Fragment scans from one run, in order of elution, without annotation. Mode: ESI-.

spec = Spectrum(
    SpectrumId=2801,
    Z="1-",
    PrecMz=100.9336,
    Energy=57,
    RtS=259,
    peak_list={100.933: 1.00, 53.689: 0.43}
)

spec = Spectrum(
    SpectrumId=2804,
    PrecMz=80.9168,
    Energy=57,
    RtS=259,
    peak_list={80.917: 1.00}
)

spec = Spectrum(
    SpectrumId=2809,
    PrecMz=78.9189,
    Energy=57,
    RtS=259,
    peak_list={78.919: 1.00}
)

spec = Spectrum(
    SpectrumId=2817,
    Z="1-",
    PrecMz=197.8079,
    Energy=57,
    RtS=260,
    peak_list={197.807: 0.91, 162.839: 1.00, 160.842: 0.32, 127.973: 0.03, 103.849: 0.04, 78.919: 0.06}
)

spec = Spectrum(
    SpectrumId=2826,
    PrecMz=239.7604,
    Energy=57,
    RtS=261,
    peak_list={239.761: 0.37, 160.842: 1.00, 158.847: 0.06, 78.919: 0.08}
)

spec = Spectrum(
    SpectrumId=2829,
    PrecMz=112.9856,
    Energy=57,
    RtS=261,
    peak_list={112.986: 0.04, 68.996: 1.00}
)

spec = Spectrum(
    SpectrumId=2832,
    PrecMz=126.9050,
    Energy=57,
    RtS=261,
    peak_list={126.905: 1.00, 107.944: 0.01, 59.002: 0.01}
)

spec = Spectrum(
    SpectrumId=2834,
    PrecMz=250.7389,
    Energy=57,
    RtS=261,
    peak_list={250.739: 1.00, 80.917: 0.52, 78.919: 0.57}
)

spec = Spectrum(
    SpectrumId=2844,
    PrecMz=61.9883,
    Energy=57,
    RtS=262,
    peak_list={61.988: 1.00}
)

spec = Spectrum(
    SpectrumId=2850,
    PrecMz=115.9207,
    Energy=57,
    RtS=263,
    peak_list={115.921: 1.00, 99.926: 0.63, 83.998: 0.05, 74.922: 0.05}
)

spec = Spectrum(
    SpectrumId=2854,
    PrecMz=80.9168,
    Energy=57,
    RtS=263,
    peak_list={80.917: 1.00}
)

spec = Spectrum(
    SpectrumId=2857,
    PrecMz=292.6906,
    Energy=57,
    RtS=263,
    peak_list={292.691: 0.89, 131.387: 0.02, 80.917: 0.06, 78.919: 1.00, 63.822: 0.02}
)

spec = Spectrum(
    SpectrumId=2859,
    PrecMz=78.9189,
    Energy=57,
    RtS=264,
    peak_list={78.919: 1.00}
)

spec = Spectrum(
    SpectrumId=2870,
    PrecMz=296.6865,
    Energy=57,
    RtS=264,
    peak_list={296.686: 1.00, 80.917: 0.73, 78.919: 0.34}
)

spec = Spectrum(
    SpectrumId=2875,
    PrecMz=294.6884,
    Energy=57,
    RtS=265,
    peak_list={294.689: 1.00, 80.917: 0.54, 78.919: 0.92}
)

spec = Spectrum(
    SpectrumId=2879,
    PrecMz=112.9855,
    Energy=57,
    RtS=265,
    peak_list={112.986: 0.04, 68.996: 1.00}
)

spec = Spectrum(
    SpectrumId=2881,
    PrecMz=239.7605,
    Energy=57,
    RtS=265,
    peak_list={239.761: 0.32, 160.842: 1.00, 158.846: 0.07, 78.919: 0.11}
)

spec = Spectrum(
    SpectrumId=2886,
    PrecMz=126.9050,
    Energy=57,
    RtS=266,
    peak_list={126.905: 1.00, 123.913: 0.01, 118.034: 0.01}
)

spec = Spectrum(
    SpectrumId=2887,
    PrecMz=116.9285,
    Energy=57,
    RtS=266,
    peak_list={116.928: 1.00, 104.916: 0.04, 100.926: 0.04, 99.926: 0.67, 73.030: 0.35, 51.925: 0.03}
)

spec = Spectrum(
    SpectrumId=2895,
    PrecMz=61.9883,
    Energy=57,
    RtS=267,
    peak_list={61.988: 1.00}
)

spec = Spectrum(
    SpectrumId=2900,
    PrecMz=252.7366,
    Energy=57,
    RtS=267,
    peak_list={252.737: 0.78, 80.917: 1.00, 78.919: 0.21}
)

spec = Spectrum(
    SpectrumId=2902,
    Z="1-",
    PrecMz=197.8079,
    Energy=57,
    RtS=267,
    peak_list={197.807: 0.69, 162.839: 1.00, 160.842: 0.42, 78.919: 0.08, 60.904: 0.04}
)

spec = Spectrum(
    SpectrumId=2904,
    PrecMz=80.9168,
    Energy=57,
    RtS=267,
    peak_list={80.917: 1.00}
)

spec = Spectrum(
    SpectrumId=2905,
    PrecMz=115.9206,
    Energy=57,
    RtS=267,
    peak_list={115.921: 1.00, 99.926: 0.61, 97.051: 0.06, 88.815: 0.06, 61.351: 0.05}
)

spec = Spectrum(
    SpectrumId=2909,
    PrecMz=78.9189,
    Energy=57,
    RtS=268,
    peak_list={78.919: 1.00}
)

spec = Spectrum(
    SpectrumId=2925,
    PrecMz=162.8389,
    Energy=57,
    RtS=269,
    peak_list={162.839: 1.00, 142.993: 0.04, 118.992: 0.20, 92.996: 0.16, 80.917: 0.21, 78.918: 0.03}
)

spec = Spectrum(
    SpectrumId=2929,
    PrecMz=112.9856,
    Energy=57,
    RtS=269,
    peak_list={112.985: 0.04, 68.996: 1.00}
)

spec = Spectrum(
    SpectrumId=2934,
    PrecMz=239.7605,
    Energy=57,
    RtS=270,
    peak_list={239.761: 0.35, 160.842: 1.00, 158.847: 0.06, 78.919: 0.10, 65.001: 0.02}
)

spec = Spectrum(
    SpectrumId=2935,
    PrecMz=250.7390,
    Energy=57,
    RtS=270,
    peak_list={250.739: 1.00, 104.914: 0.04, 80.917: 0.56, 78.919: 0.63}
)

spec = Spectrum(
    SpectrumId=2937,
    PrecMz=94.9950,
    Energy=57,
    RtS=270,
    peak_list={94.995: 1.00, 84.407: 0.11, 76.970: 0.14, 66.750: 0.12, 55.689: 0.11}
)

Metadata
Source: Homo sapiens; Rickettsia parkeri
Acquired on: Thermo Q Exactive HF hybrid Orbitrap
Time: 4 days
Material: A549 cells
Treatment: Rickettsia parkeri infection
Strain: A549
Run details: genotype: Rickettsia parkeri & human
Data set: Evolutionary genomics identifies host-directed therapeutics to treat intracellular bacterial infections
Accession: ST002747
